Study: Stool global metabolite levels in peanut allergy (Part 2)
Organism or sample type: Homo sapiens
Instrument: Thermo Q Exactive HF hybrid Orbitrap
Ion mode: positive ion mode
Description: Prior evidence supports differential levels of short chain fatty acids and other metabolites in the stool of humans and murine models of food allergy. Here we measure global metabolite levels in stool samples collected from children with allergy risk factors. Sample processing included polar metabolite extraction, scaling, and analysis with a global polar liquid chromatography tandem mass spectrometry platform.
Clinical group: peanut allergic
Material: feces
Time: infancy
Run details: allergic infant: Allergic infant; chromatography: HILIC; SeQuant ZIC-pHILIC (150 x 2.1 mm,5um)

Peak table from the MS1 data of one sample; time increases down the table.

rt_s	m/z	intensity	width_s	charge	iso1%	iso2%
514	180.0771	1.6e5	9	-	-	-
514	287.1251	1.4e5	25	-	-	-
514	330.1564	1.4e5	42	-	-	-
515	245.1615	8.3e5	17	-	-	-
515	148.0610	4.2e5	8	-	-	-
515	296.0813	2.0e5	20	-	-	-
515	433.1521	1.9e5	12	-	-	-
515	270.1347	1.5e5	21	-	-	-
517	178.1078	1.0e6	14	-	-	-
517	275.1225	6.3e5	27	1	16	-
517	190.1073	4.8e5	21	-	-	-
517	337.1621	4.5e5	14	-	-	-
517	217.1186	4.3e5	41	-	-	-
517	191.1025	4.3e5	18	-	-	-
517	260.1593	3.3e5	15	-	-	-
517	290.1250	3.0e5	19	-	-	-
517	190.1296	2.9e5	13	-	-	-
517	197.0928	2.7e5	20	-	-	-
517	304.1228	2.6e5	14	-	-	-
517	303.2094	2.4e5	18	-	-	-
517	380.1908	2.2e5	17	-	-	-
517	271.0826	2.2e5	19	-	-	-
517	224.1734	1.9e5	13	-	-	-
517	433.1568	1.9e5	11	-	-	-
517	226.0929	1.9e5	17	-	-	-
517	349.1589	1.8e5	50	-	-	-
517	74.0972	1.8e5	21	-	-	-
517	90.0555	1.7e5	8	-	-	-
519	205.1187	9.9e5	13	-	-	-
519	236.1136	7.8e5	14	1	5	-
519	153.0411	7.6e5	12	-	-	-
519	145.0613	7.2e5	15	-	-	-
519	194.1029	6.8e5	19	-	-	-
519	217.1190	5.2e5	26	-	-	-
519	172.0721	4.9e5	17	-	-	-
519	272.1253	4.5e5	20	-	-	-
519	272.1228	4.1e5	15	-	-	-
519	85.0403	3.8e5	15	-	-	-
519	228.0868	3.7e5	10	-	-	-
519	289.0929	3.4e5	19	-	-	-
519	244.0940	3.4e5	25	-	-	-
519	144.0662	3.1e5	23	-	-	-
519	197.0923	3.1e5	11	-	-	-
519	244.0919	2.8e5	31	-	-	-
519	213.0675	2.7e5	18	-	-	-
519	133.0613	1.9e5	12	-	-	-
519	332.1692	1.9e5	14	-	-	-
519	196.0605	1.9e5	12	-	-	-
519	226.0908	1.8e5	22	-	-	-
519	449.1648	1.8e5	15	-	-	-
519	248.1392	1.7e5	17	-	-	-
519	180.0774	1.5e5	7	-	-	-
519	134.0817	1.4e5	9	-	-	-
520	275.1248	7.0e5	25	1	15	-
520	337.1588	4.2e5	17	-	-	-
520	191.0797	3.0e5	14	-	-	-
520	236.1504	2.4e5	21	-	-	-
520	111.0447	2.0e5	25	-	-	-
520	139.0182	2.0e5	14	-	-	-
523	280.1402	8.2e5	11	-	-	-
523	200.1035	6.3e5	19	-	-	-
523	231.0978	6.3e5	14	1	10	-
523	153.0413	5.6e5	6	-	-	-
523	259.1839	3.4e5	19	-	-	-
523	210.0768	3.3e5	17	-	-	-
523	289.0907	3.1e5	31	-	-	-
523	226.1185	3.0e5	17	-	-	-
523	144.9827	2.6e5	41	-	-	-
523	271.0737	2.0e5	14	-	-	-
523	449.1697	1.6e5	19	-	-	-
524	277.1765	1.1e6	8	-	-	-
524	423.2182	8.9e5	17	1	21	-
524	182.0678	6.3e5	15	-	-	-
524	329.0829	6.1e5	20	1	19	-
524	306.1199	4.0e5	23	-	-	-
524	216.0987	3.4e5	33	-	-	-
524	81.0455	3.1e5	13	-	-	-
524	242.1013	2.4e5	7	-	-	-
524	236.1483	2.4e5	14	-	-	-
524	271.0756	2.1e5	14	-	-	-
524	158.0454	2.1e5	12	-	-	-
524	328.1409	1.7e5	19	-	-	-
524	212.1132	1.6e5	16	-	-	-
524	213.0876	1.6e5	17	-	-	-
524	424.2173	1.5e5	23	-	-	-
526	449.2335	9.8e5	17	1	21	-
526	423.2144	8.4e5	19	1	22	-
526	329.0858	8.0e5	17	1	15	-
526	225.6212	4.3e5	14	-	-	-
526	203.1033	4.2e5	28	-	-	-
526	325.1308	2.1e5	17	-	-	-
526	380.1322	2.1e5	29	-	-	-
526	346.1093	1.9e5	23	-	-	-
526	247.0997	1.6e5	8	-	-	-
528	174.0767	1.1e6	16	-	-	-
528	234.0979	8.4e5	13	-	-	-
528	328.1378	2.7e5	22	-	-	-
528	450.2332	2.3e5	20	-	-	-
528	161.0926	1.6e5	27	-	-	-
528	187.0720	1.5e5	15	-	-	-
529	306.1168	4.0e5	23	-	-	-
529	325.1526	1.9e5	14	-	-	-
529	234.0764	1.7e5	14	-	-	-
529	346.1130	1.6e5	22	-	-	-
531	199.0695	8.8e5	9	-	-	-
531	114.0919	6.4e5	32	-	-	-
531	135.1022	4.9e5	15	-	-	-
531	277.1773	3.8e5	7	-	-	-
531	174.0394	3.6e5	14	-	-	-
531	325.1492	2.2e5	13	-	-	-
531	217.0694	1.6e5	14	-	-	-
533	206.0454	9.2e5	13	1	7	-
533	187.0584	4.8e5	12	-	-	-
533	158.0817	4.6e5	22	-	-	-
533	380.1364	2.2e5	32	-	-	-
533	264.1066	2.0e5	24	-	-	-
534	270.0976	1.1e6	14	1	9	-
534	347.0963	9.8e5	32	1	10	-
534	167.0921	8.0e5	14	-	-	-
534	189.0741	6.2e5	12	-	-	-
534	277.0909	3.7e5	12	-	-	-
534	187.0579	3.6e5	14	-	-	-
534	89.1081	3.1e5	29	-	-	-
534	277.1628	2.8e5	16	2	37	-
534	302.1186	2.2e5	15	1	29	-
534	139.0184	2.0e5	20	-	-	-
534	215.1029	1.9e5	20	-	-	-
534	149.0814	1.6e5	17	-	-	-
534	229.0683	1.5e5	14	-	-	-
535	86.0608	1.1e6	10	-	-	-
535	208.1182	4.9e5	20	-	-	-
535	182.1029	4.7e5	17	-	-	-
535	277.0882	4.3e5	12	-	-	-
535	247.1314	3.9e5	18	2	32	-
535	277.1598	3.9e5	17	2	27	-
535	213.1236	2.6e5	85	-	-	-
535	165.0763	2.3e5	9	-	-	-
535	272.1354	1.6e5	13	-	-	-
535	359.0930	1.5e5	19	-	-	-
537	249.1280	1.9e5	16	-	-	-
537	270.1198	1.7e5	27	-	-	-
537	330.1144	1.6e5	17	-	-	-
539	270.0983	6.9e5	10	-	-	-
539	216.0865	2.5e5	36	-	-	-
539	217.1193	2.0e5	8	-	-	-
539	272.1329	1.6e5	17	-	-	-
540	354.1380	9.1e5	41	1	15	-
540	190.1078	5.6e5	24	-	-	-
540	146.1126	4.7e5	6	-	-	-
540	118.1095	4.7e5	7	-	-	-
540	118.0631	3.7e5	9	-	-	-
540	253.0920	3.7e5	16	-	-	-
540	213.0991	3.2e5	10	-	-	-
540	205.0910	2.7e5	16	-	-	-
540	369.1389	1.7e5	11	-	-	-
540	198.0883	1.6e5	7	-	-	-
540	228.0852	1.5e5	8	-	-	-
541	84.0815	4.3e5	14	-	-	-
541	213.1243	2.5e5	21	-	-	-
541	249.1256	2.2e5	19	-	-	-
541	270.1170	2.1e5	32	-	-	-
541	158.0818	2.0e5	7	-	-	-
541	315.1169	1.7e5	8	-	-	-
541	276.1263	1.6e5	30	-	-	-
541	127.1235	1.5e5	11	-	-	-
543	354.1408	1.1e6	24	1	12	-
543	208.1190	8.3e5	11	-	-	-
543	244.0803	8.1e5	18	-	-	-
543	118.1100	7.2e5	5	-	-	-
543	253.0942	4.2e5	14	-	-	-
543	216.0876	3.7e5	23	-	-	-
543	339.1780	3.2e5	15	1	31	-
543	165.0763	2.4e5	10	-	-	-
543	159.1133	2.3e5	5	-	-	-
543	260.1142	2.1e5	22	-	-	-
543	396.1280	2.1e5	11	-	-	-
543	260.1116	1.9e5	19	-	-	-
543	454.1948	1.7e5	13	-	-	-
543	126.0556	1.7e5	24	-	-	-
543	302.1156	1.6e5	19	-	-	-
543	230.1034	1.4e5	20	-	-	-
543	232.1192	1.4e5	17	-	-	-
544	146.0502	1.0e6	15	-	-	-
544	114.0665	5.0e5	8	-	-	-
544	225.1152	2.6e5	11	-	-	-
544	424.1798	1.4e5	16	-	-	-
545	317.1693	9.9e5	15	1	17	-
545	243.1047	3.9e5	19	-	-	-
545	442.1948	2.5e5	15	-	-	-
545	454.1892	2.1e5	19	-	-	-
545	81.0535	1.6e5	19	-	-	-
545	291.1537	1.6e5	11	-	-	-
545	216.1240	1.6e5	17	-	-	-
545	160.1333	1.5e5	13	-	-	-
545	146.1044	1.4e5	9	-	-	-
547	317.1721	1.0e6	15	1	16	-
547	447.2183	8.2e5	30	1	28	-
547	339.1745	4.0e5	16	-	-	-
547	247.1049	3.8e5	16	-	-	-
547	344.1356	3.4e5	21	1	14	-
